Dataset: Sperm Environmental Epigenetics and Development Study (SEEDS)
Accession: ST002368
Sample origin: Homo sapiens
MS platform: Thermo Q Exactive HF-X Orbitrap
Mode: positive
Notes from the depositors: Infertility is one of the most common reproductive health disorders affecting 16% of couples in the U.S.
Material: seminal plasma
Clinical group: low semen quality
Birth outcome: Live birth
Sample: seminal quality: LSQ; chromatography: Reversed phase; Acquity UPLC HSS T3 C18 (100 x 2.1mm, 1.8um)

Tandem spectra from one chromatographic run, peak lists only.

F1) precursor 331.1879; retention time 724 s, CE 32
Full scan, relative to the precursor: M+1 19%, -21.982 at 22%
331.1880 : 1000; 299.2004 : 7

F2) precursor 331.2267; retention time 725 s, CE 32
331.3744 : 7; 331.3313 : 6; 331.1881 : 1000; 330.9995 : 6

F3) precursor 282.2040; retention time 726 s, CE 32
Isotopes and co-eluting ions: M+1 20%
282.2039 : 661; 250.1779 : 1000

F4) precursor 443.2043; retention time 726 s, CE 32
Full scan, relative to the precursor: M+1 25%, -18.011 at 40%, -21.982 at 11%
434.2825 : 118; 433.7831 : 65; 425.1916 : 1000; 417.1933 : 62
411.1704 : 61; 393.1558 : 176; 381.2029 : 91; 337.1757 : 89
300.1337 : 436; 84.0808 : 75

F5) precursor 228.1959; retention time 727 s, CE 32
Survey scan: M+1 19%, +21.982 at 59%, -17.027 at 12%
203.9388 : 568; 193.1589 : 428; 185.9281 : 346; 175.1483 : 858
172.1204 : 327; 168.9252 : 547; 109.1013 : 749; 95.0857 : 1000
83.0856 : 369; 81.0700 : 395

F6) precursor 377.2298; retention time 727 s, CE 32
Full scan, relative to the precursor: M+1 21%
377.2300 : 1000; 359.2198 : 10

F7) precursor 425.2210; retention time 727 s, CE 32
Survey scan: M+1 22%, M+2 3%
411.2053 : 314; 393.1953 : 1000; 375.1848 : 369; 357.1745 : 102
331.1541 : 23; 305.1842 : 74; 300.2041 : 48; 243.0917 : 24
241.0748 : 43; 223.0627 : 35

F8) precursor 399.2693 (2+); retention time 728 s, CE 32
463.3173 : 113; 381.1997 : 1000; 372.2539 : 44; 363.2010 : 67
359.2148 : 76; 349.2520 : 45; 341.2053 : 38; 299.2023 : 89
299.1241 : 101; 84.0810 : 67

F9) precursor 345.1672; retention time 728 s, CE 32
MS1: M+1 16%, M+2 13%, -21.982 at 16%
345.1655 : 1000; 331.1763 : 67; 327.2277 : 51; 314.9667 : 35
313.1655 : 31; 299.0687 : 45; 296.9514 : 60; 247.1294 : 23
246.1224 : 29; 147.0420 : 27

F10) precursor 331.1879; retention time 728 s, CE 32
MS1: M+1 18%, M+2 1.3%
331.1881 : 1000; 313.1766 : 29

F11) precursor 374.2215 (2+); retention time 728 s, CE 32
411.2056 : 271; 394.1957 : 157; 393.1945 : 1000; 357.1790 : 118
356.2104 : 240; 319.2258 : 165; 301.2159 : 162; 265.2168 : 222
95.0858 : 114; 81.0701 : 113

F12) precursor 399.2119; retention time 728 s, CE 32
399.2111 : 1000; 381.1999 : 552; 363.1943 : 45; 359.2192 : 50
341.2097 : 23; 299.2024 : 63; 299.1240 : 55; 215.1437 : 33
114.1025 : 21; 84.0812 : 52

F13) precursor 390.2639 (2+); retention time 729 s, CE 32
464.3200 : 204; 463.3164 : 1000; 390.2591 : 707; 381.2581 : 213
363.2293 : 269; 318.2055 : 143; 299.2003 : 651; 281.1901 : 167
215.1433 : 312; 84.0810 : 286

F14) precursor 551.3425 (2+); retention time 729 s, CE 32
411.2077 : 296; 394.1934 : 159; 393.1955 : 1000; 375.1835 : 553
356.7135 : 228; 356.2108 : 758; 319.2256 : 223; 301.2184 : 286
265.2191 : 195; 200.1435 : 163

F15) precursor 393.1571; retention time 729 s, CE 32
379.2064 : 107; 375.1845 : 1000; 357.1731 : 250; 321.1335 : 123
305.1848 : 209; 303.1643 : 74; 267.0928 : 82; 241.0745 : 114
225.0800 : 56; 223.0624 : 97

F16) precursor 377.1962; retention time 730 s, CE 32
359.2138 : 741; 341.1723 : 604; 234.1888 : 297; 199.0759 : 1000

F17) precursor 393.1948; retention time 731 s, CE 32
379.1869 : 1000; 375.1815 : 690; 361.1761 : 779; 357.1762 : 172
267.0698 : 903; 211.0041 : 277; 205.0166 : 509; 187.0065 : 872
185.9987 : 262; 132.9961 : 377

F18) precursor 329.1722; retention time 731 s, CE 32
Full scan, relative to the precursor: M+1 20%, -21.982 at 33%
329.1724 : 1000; 311.1643 : 18

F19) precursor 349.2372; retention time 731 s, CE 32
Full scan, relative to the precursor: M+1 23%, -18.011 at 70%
349.2415 : 837; 331.2267 : 771; 317.2109 : 465; 299.2004 : 1000
289.2178 : 273; 281.1897 : 381; 271.2072 : 361; 257.1917 : 271
245.1902 : 317; 85.0285 : 285

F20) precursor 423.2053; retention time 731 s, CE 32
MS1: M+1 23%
409.1897 : 358; 391.1794 : 1000; 373.1684 : 454; 355.1588 : 98
321.1776 : 75; 303.1646 : 163; 265.0680 : 105; 221.0467 : 81
193.0170 : 57; 165.0227 : 98

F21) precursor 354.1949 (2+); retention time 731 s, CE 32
391.1793 : 642; 374.1726 : 143; 373.1689 : 792; 347.1924 : 188
329.1729 : 149; 321.1739 : 502; 304.1669 : 142; 303.1634 : 1000
263.2019 : 204; 81.0703 : 141

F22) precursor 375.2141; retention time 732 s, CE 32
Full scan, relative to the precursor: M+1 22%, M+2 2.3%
375.2143 : 1000; 357.2034 : 41

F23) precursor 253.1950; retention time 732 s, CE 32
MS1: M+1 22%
253.1974 : 1000; 225.1646 : 35; 211.1488 : 88; 197.1324 : 157
183.1168 : 215; 171.1167 : 34; 169.1012 : 201; 155.0856 : 121
141.0701 : 64; 131.0858 : 31

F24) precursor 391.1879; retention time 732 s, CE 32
391.1831 : 1000; 373.1688 : 621; 355.1565 : 134; 329.2102 : 156
321.1750 : 126; 303.1641 : 239; 265.0682 : 198; 221.0474 : 115
185.0126 : 137; 165.0222 : 151

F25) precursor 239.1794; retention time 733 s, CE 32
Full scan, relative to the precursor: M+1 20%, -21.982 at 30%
239.1828 : 1000; 221.0912 : 49; 197.1324 : 116; 183.1168 : 289
169.1012 : 374; 157.1009 : 30; 155.0856 : 150; 143.0859 : 33
141.0699 : 142; 129.0696 : 31

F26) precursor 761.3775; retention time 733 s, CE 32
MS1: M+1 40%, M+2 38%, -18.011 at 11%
409.1517 : 326; 391.1415 : 1000; 390.1439 : 104; 373.1312 : 94
321.1364 : 154; 319.1219 : 113; 265.0743 : 224; 209.0105 : 96
203.0211 : 96; 185.0110 : 435

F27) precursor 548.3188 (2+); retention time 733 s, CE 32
743.4076 : 209; 725.3990 : 253; 707.3828 : 179; 391.1792 : 757
373.1686 : 665; 354.6973 : 303; 354.1953 : 1000; 321.1738 : 250
303.1637 : 494; 299.2023 : 273

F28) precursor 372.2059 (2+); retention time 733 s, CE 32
409.1924 : 152; 392.1839 : 132; 391.1794 : 1000; 354.7004 : 143
354.1947 : 518; 347.1867 : 152; 321.1751 : 537; 303.1635 : 658
299.2028 : 189; 263.1999 : 308

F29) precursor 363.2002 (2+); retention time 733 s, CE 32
391.1786 : 934; 373.1683 : 944; 363.1985 : 226; 354.1945 : 351
347.1901 : 226; 321.1742 : 772; 303.1630 : 1000; 299.2002 : 237
263.2013 : 321; 245.1904 : 170

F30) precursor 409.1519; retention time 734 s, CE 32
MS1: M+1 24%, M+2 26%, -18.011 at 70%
391.1709 : 1000; 373.1704 : 405; 319.1183 : 117; 303.1675 : 118
265.0723 : 449; 209.0105 : 146; 203.0207 : 343; 185.0113 : 642
183.0337 : 102; 131.0006 : 257

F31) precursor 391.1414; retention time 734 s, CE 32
377.1917 : 153; 373.1688 : 1000; 355.1575 : 219; 321.1769 : 169
303.1631 : 329; 265.0678 : 317; 221.0476 : 181; 185.0116 : 184
183.0340 : 144; 165.0224 : 232

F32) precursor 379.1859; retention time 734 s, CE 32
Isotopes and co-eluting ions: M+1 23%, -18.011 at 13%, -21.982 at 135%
377.1904 : 379; 361.1677 : 1000; 359.1826 : 51; 347.1313 : 97
291.0982 : 39; 271.1298 : 52; 269.1126 : 91; 199.0346 : 43
161.0196 : 41; 135.0024 : 59

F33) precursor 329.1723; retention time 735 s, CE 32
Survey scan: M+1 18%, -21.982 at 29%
329.1718 : 1000; 61.6461 : 22

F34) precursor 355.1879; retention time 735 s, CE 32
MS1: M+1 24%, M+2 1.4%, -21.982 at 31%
355.1878 : 1000; 199.0211 : 6

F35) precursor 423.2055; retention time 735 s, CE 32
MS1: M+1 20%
409.1903 : 334; 405.2308 : 111; 391.1790 : 1000; 387.2173 : 388
373.1682 : 496; 369.2072 : 107; 355.1557 : 107; 321.1765 : 87
303.1652 : 190; 265.0662 : 85

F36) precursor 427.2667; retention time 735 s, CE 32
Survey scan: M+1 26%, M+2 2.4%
427.2683 : 1000; 395.1970 : 5; 72.0809 : 7

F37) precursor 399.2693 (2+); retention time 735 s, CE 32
390.2643 : 303; 381.2588 : 465; 372.2526 : 580; 358.7579 : 453
358.2559 : 965; 349.7541 : 423; 349.2507 : 1000; 340.2456 : 466
299.2008 : 322; 84.0809 : 473

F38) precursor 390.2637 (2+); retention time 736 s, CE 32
381.2573 : 682; 372.7523 : 361; 372.2495 : 823; 371.7245 : 545
358.2639 : 652; 349.7531 : 497; 349.2507 : 1000; 340.2468 : 568
299.2018 : 413; 84.0808 : 775

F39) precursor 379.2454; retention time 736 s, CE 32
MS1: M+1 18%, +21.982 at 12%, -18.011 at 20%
379.2490 : 1000; 377.1905 : 24; 365.1621 : 39; 361.2600 : 56
361.1725 : 39; 347.1492 : 42; 329.1472 : 7; 269.1111 : 5
265.0783 : 6

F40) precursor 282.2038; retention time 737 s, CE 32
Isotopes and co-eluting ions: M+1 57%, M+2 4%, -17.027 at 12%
282.2010 : 904; 264.1841 : 43; 250.1777 : 1000; 243.1965 : 24
226.1311 : 30; 212.1146 : 41; 208.1209 : 24; 198.1005 : 33

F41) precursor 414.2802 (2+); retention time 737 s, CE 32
414.2778 : 1000; 405.2778 : 466; 404.7736 : 202; 396.7732 : 164
396.2714 : 375; 387.2644 : 287; 378.2610 : 187; 356.2637 : 260
346.2249 : 170; 114.1028 : 601

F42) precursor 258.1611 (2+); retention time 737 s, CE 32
338.2323 : 224; 324.2165 : 272; 256.1573 : 221; 227.4532 : 207
162.1131 : 749; 148.5957 : 420; 141.5894 : 306; 107.0496 : 219
85.0287 : 1000; 57.0701 : 256

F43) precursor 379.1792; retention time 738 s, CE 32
365.1639 : 1000; 361.1560 : 47; 347.1529 : 905; 343.1905 : 106
329.1424 : 220; 315.1971 : 44; 297.1853 : 46; 201.0916 : 46
157.1010 : 49; 56.9651 : 43

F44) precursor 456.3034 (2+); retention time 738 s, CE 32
456.3079 : 1000; 448.3056 : 111; 447.8025 : 277; 447.2991 : 599
446.8091 : 166; 438.7915 : 106; 438.2945 : 191; 424.2951 : 98
130.0867 : 112; 84.0808 : 320

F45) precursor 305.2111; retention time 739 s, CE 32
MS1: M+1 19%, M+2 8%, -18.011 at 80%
287.2017 : 556; 269.1902 : 430; 245.1902 : 1000; 227.1804 : 480
220.8843 : 170; 218.8687 : 162; 171.1163 : 266; 161.0968 : 166
157.1013 : 311; 131.0860 : 182

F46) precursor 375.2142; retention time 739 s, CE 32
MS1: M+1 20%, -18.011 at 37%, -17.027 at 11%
375.2170 : 1000; 357.2055 : 35; 313.2348 : 35; 132.8492 : 7
118.0703 : 7

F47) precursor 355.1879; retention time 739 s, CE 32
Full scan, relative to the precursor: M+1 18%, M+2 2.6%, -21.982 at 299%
355.1879 : 1000; 337.1779 : 23

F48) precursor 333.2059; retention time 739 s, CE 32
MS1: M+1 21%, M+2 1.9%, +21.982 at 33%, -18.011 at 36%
315.1957 : 1000; 297.1859 : 393; 287.2007 : 394; 273.1854 : 886
269.1891 : 251; 255.1761 : 216; 245.1920 : 322; 171.1174 : 195
157.1013 : 192; 131.0859 : 212

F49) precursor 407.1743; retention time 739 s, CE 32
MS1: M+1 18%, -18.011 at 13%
407.1801 : 109; 389.2339 : 159; 371.2214 : 78; 363.1842 : 280
353.2078 : 52; 345.1736 : 1000; 343.2254 : 164; 325.2142 : 74
183.0333 : 84; 165.0227 : 73

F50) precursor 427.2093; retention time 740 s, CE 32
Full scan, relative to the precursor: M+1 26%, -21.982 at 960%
427.2068 : 1000; 409.1966 : 31; 395.1444 : 11; 383.2189 : 63
339.1927 : 221; 300.1331 : 181; 256.1435 : 15; 239.0748 : 11
212.1176 : 16; 183.0116 : 9

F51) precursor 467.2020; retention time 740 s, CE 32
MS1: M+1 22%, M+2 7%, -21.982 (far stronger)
467.1997 : 1000; 449.1899 : 354; 423.2115 : 93; 407.1797 : 36
405.2014 : 86; 379.1905 : 60; 361.1757 : 45; 322.1146 : 106
265.0455 : 55; 51.9078 : 29

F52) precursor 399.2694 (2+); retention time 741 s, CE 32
417.1953 : 709; 390.7649 : 89; 390.2649 : 243; 381.7592 : 99
381.1937 : 1000; 372.2536 : 259; 363.2540 : 95; 358.2567 : 234
349.2517 : 243; 84.0807 : 189

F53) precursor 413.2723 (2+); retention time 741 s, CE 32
413.2749 : 1000; 404.7704 : 184; 404.2679 : 424; 395.2664 : 300
382.2680 : 149; 373.2680 : 228; 237.1599 : 157; 215.1681 : 132
114.1026 : 327; 70.0651 : 138

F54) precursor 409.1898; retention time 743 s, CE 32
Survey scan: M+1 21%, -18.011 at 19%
395.2308 : 397; 391.1565 : 1000; 377.2217 : 504; 373.1458 : 698
359.2065 : 410; 347.2058 : 448; 347.1173 : 134; 341.1978 : 149
335.1321 : 128; 333.1909 : 373

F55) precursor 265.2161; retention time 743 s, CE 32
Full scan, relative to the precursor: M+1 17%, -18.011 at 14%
163.1123 : 351; 149.0966 : 479; 135.1168 : 378; 121.1013 : 713
109.1014 : 423; 107.0857 : 546; 95.0856 : 844; 93.0700 : 466
81.0700 : 1000; 67.0544 : 772

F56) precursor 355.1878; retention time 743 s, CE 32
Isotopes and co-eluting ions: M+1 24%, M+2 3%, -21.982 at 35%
355.1881 : 1000; 337.1804 : 8

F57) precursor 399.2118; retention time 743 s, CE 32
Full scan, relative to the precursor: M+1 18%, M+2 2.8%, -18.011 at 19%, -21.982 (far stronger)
399.2118 : 1000; 381.2006 : 141; 363.1893 : 21; 359.2210 : 9
358.2561 : 7; 349.2484 : 5; 341.2102 : 7; 337.1772 : 16

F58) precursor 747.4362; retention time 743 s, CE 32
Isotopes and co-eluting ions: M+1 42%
747.4366 : 198; 729.4250 : 74; 411.2056 : 565; 393.1951 : 1000
375.1845 : 384; 357.1738 : 191; 349.1698 : 133; 339.1635 : 91
331.1578 : 659; 313.1470 : 91

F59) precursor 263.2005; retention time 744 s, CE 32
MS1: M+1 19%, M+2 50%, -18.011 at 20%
245.1888 : 748; 175.1094 : 483; 147.1151 : 678; 133.1014 : 918
121.1014 : 530; 119.0857 : 1000; 107.0858 : 558; 105.0699 : 705
93.0701 : 986; 81.0700 : 501

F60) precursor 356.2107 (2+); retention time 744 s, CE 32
394.1978 : 142; 393.1945 : 928; 376.1858 : 140; 375.1847 : 1000
305.1791 : 310; 301.2160 : 160; 265.2154 : 152; 95.0856 : 136
81.0699 : 200; 67.0544 : 134

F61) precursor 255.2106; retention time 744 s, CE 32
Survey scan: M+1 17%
255.2132 : 1000; 213.1643 : 73; 199.1484 : 111; 185.1322 : 161
173.1326 : 73; 171.1170 : 189; 157.1013 : 119; 143.0860 : 86
131.0858 : 66; 129.0701 : 72

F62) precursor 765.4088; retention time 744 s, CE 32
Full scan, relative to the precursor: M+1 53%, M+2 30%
411.1678 : 677; 393.1575 : 1000; 375.1470 : 183; 349.1310 : 829
348.1333 : 156; 347.1321 : 184; 321.1365 : 213; 223.0639 : 348
185.0112 : 447; 167.0000 : 165

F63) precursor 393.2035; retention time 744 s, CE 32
393.1985 : 1000; 379.2068 : 72; 375.1846 : 582; 357.1737 : 157
331.2403 : 66; 331.1474 : 99; 305.1837 : 131; 267.0905 : 110
241.0756 : 60; 223.0641 : 85

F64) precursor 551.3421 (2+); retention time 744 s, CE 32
729.4272 : 252; 711.4149 : 165; 411.2056 : 224; 393.1951 : 1000
375.1845 : 804; 356.7129 : 274; 356.2114 : 870; 319.2269 : 242
301.2165 : 386; 265.2169 : 177

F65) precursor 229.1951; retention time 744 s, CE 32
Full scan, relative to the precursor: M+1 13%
229.1969 : 1000; 187.1480 : 63; 173.1326 : 141; 159.1168 : 176
147.1171 : 62; 145.1015 : 214; 133.1013 : 44; 131.0858 : 177
117.0701 : 81; 105.0701 : 48

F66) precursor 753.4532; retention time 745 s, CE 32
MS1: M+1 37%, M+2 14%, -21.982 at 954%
399.2125 : 1000; 381.2036 : 103; 363.1994 : 22

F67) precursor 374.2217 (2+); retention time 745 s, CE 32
411.2046 : 185; 394.1973 : 135; 393.1952 : 1000; 357.1756 : 111
356.2092 : 236; 319.2270 : 143; 305.1831 : 148; 301.2152 : 172
265.2167 : 157; 81.0702 : 152

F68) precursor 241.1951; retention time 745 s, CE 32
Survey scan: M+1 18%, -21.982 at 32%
241.1982 : 1000; 199.1479 : 89; 185.1322 : 184; 171.1166 : 215
157.1012 : 195; 145.1012 : 39; 143.0857 : 155; 131.0858 : 43
129.0701 : 87; 117.0699 : 36

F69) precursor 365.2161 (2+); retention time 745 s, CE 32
393.1946 : 1000; 375.1844 : 915; 356.2099 : 213; 333.2453 : 307
319.2268 : 169; 305.1788 : 228; 301.2160 : 313; 265.2161 : 209
95.0857 : 210; 81.0700 : 219

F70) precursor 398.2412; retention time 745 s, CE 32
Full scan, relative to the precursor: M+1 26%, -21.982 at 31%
398.4869 : 6; 398.4316 : 6; 398.2414 : 1000; 397.9932 : 6

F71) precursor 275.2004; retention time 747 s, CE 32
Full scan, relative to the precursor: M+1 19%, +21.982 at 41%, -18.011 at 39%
257.1899 : 995; 215.1796 : 582; 177.1275 : 1000; 159.1183 : 575
147.1162 : 523; 145.1006 : 614; 133.1013 : 474; 131.0853 : 526
119.0857 : 636; 105.0700 : 709

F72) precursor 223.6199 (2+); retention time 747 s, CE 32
348.1611 : 34; 227.0227 : 45; 226.0439 : 85; 223.6201 : 110
217.1137 : 203; 216.6122 : 1000; 208.1086 : 172; 207.6069 : 910
207.0322 : 46; 200.0943 : 27

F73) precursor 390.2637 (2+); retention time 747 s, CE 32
463.3136 : 620; 445.3077 : 705; 399.2986 : 461; 372.2516 : 629
358.2634 : 408; 349.7520 : 407; 349.2502 : 1000; 299.2005 : 705
281.1889 : 406; 84.0808 : 528

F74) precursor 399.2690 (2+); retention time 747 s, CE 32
381.1998 : 1000; 99.8191 : 158; 99.8021 : 216

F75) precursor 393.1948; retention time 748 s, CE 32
376.2601 : 1000; 375.1821 : 259; 357.1727 : 62; 349.1430 : 66
331.1493 : 55; 321.1458 : 120; 305.1851 : 56; 302.1863 : 70
293.1839 : 46; 267.0916 : 57

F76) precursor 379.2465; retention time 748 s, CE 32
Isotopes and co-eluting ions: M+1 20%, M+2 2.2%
366.1588 : 31; 362.2385 : 1000; 349.1469 : 45; 348.1474 : 219
344.2272 : 55; 318.2117 : 31; 100.1120 : 22; 95.0698 : 65
95.0540 : 101

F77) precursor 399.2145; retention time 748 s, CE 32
381.2012 : 1000; 349.2556 : 130; 84.0807 : 104

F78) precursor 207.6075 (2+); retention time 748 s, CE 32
192.9706 : 359; 189.1279 : 519; 178.9570 : 308; 171.1164 : 444
161.1329 : 336; 147.1169 : 1000; 119.0853 : 272; 107.0864 : 298
105.0704 : 328; 93.0702 : 499

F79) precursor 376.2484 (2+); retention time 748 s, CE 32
358.2455 : 90; 302.1871 : 1000; 293.1867 : 487; 292.2014 : 473
275.1747 : 237; 219.1159 : 81; 218.1320 : 97; 209.1288 : 392
94.0577 : 103; 57.0700 : 400

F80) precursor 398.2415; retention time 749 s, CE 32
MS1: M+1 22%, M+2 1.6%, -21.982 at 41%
398.2415 : 1000

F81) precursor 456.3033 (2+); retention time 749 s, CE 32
456.3050 : 1000; 448.3095 : 116; 447.8025 : 294; 447.2982 : 605
446.7976 : 264; 438.2923 : 190; 424.2934 : 112; 348.1415 : 113
130.0507 : 137; 84.0807 : 228

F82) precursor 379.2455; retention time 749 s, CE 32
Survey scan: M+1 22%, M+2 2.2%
379.2455 : 1000; 361.3351 : 6; 361.2350 : 87; 94.8031 : 11

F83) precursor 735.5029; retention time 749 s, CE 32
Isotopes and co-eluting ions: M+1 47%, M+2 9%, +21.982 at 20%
379.2454 : 1000; 361.2329 : 52; 335.2067 : 43; 317.1968 : 27

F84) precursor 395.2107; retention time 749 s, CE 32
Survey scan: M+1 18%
395.2143 : 627; 377.1992 : 212; 359.1895 : 189; 351.1863 : 301
341.1790 : 100; 333.1734 : 1000; 329.1797 : 29; 315.1630 : 85
189.0058 : 40; 170.9953 : 30

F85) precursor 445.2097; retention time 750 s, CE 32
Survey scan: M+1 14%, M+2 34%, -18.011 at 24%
445.2148 : 120; 427.2066 : 195; 413.1803 : 153; 395.1709 : 176
383.2196 : 1000; 351.1454 : 170; 341.2086 : 311; 323.1516 : 778
189.0056 : 163; 170.9956 : 146

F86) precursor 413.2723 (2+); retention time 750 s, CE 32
447.3335 : 636; 413.2693 : 338; 404.7731 : 199; 404.2676 : 503
395.2561 : 198; 388.2840 : 321; 333.1743 : 191; 299.2006 : 459
215.1432 : 277; 114.1027 : 1000

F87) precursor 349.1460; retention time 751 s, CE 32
347.1306 : 161; 335.2087 : 488; 331.1407 : 310; 329.1220 : 150
317.2064 : 305; 283.1196 : 344; 272.9828 : 1000; 201.0377 : 146
139.0178 : 305; 72.9377 : 316

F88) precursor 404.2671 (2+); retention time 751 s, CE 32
447.3333 : 546; 404.2720 : 787; 395.2556 : 431; 394.7468 : 405
388.2852 : 267; 386.2468 : 359; 385.7401 : 509; 299.2005 : 405
215.1428 : 262; 114.1027 : 1000

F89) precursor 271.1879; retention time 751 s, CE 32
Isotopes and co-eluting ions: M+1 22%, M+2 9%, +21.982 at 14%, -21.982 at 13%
271.1888 : 1000; 253.1970 : 10; 211.9380 : 10; 183.1165 : 8
171.1184 : 9; 159.1167 : 9; 131.0849 : 11; 129.0708 : 9
95.0850 : 9; 84.9594 : 15

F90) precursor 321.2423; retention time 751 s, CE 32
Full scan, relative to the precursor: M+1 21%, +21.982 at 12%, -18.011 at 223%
303.2318 : 1000; 285.2195 : 147; 205.1594 : 105; 187.1490 : 123
133.1016 : 120; 119.0856 : 101; 109.1016 : 182; 95.0853 : 152
81.0698 : 104; 67.0543 : 161

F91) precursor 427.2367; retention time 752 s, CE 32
413.2209 : 701; 409.1961 : 91; 395.2103 : 646; 383.2199 : 354
377.2041 : 214; 359.1892 : 153; 351.1836 : 146; 341.1758 : 116
333.1726 : 1000; 315.1629 : 82

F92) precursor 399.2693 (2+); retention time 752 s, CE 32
463.3139 : 959; 445.3008 : 338; 390.2599 : 340; 381.2710 : 618
372.2542 : 469; 358.2537 : 349; 349.2544 : 546; 299.2007 : 639
215.1414 : 340; 84.0808 : 1000

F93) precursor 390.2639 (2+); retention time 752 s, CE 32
463.3170 : 492; 390.2635 : 1000; 381.2575 : 256; 372.2478 : 213
349.2488 : 165; 344.2314 : 158; 299.2023 : 334; 215.1450 : 148
85.0285 : 305; 84.0808 : 392

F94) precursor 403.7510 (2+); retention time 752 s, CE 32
447.3335 : 167; 403.7524 : 371; 395.2516 : 329; 394.7452 : 711
386.2445 : 396; 385.7406 : 1000; 377.2372 : 172; 376.7358 : 434
371.1500 : 161; 114.1030 : 218

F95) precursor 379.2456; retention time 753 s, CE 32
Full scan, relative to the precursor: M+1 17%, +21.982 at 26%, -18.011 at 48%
361.2382 : 1000; 347.1345 : 253; 94.8053 : 194

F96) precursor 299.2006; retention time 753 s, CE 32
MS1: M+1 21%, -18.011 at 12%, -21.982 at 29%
299.1981 : 1000; 281.1902 : 192; 215.1435 : 117; 201.1275 : 109
183.1172 : 66; 171.1165 : 60; 169.1012 : 59; 159.1172 : 70
159.0810 : 65; 131.0854 : 53

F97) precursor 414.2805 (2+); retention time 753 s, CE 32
449.3492 : 423; 447.3323 : 227; 414.2744 : 554; 405.7831 : 262
405.2744 : 617; 404.7724 : 227; 396.2713 : 372; 390.2995 : 271
299.2021 : 360; 114.1029 : 1000

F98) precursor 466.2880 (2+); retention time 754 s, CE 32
466.2930 : 1000; 457.7836 : 83; 457.2874 : 169; 456.7906 : 83
434.2899 : 87; 430.2242 : 111; 165.0555 : 119; 147.0441 : 105
123.0450 : 146; 107.0492 : 115

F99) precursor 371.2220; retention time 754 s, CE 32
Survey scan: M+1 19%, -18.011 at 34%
371.2256 : 1000; 353.2112 : 617; 335.2004 : 222; 327.2381 : 77
325.2166 : 373; 307.2064 : 103; 197.1348 : 98; 169.1010 : 85
155.0855 : 97; 129.0696 : 95

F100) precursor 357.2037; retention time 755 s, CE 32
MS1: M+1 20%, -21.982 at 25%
357.2035 : 1000; 339.1967 : 10
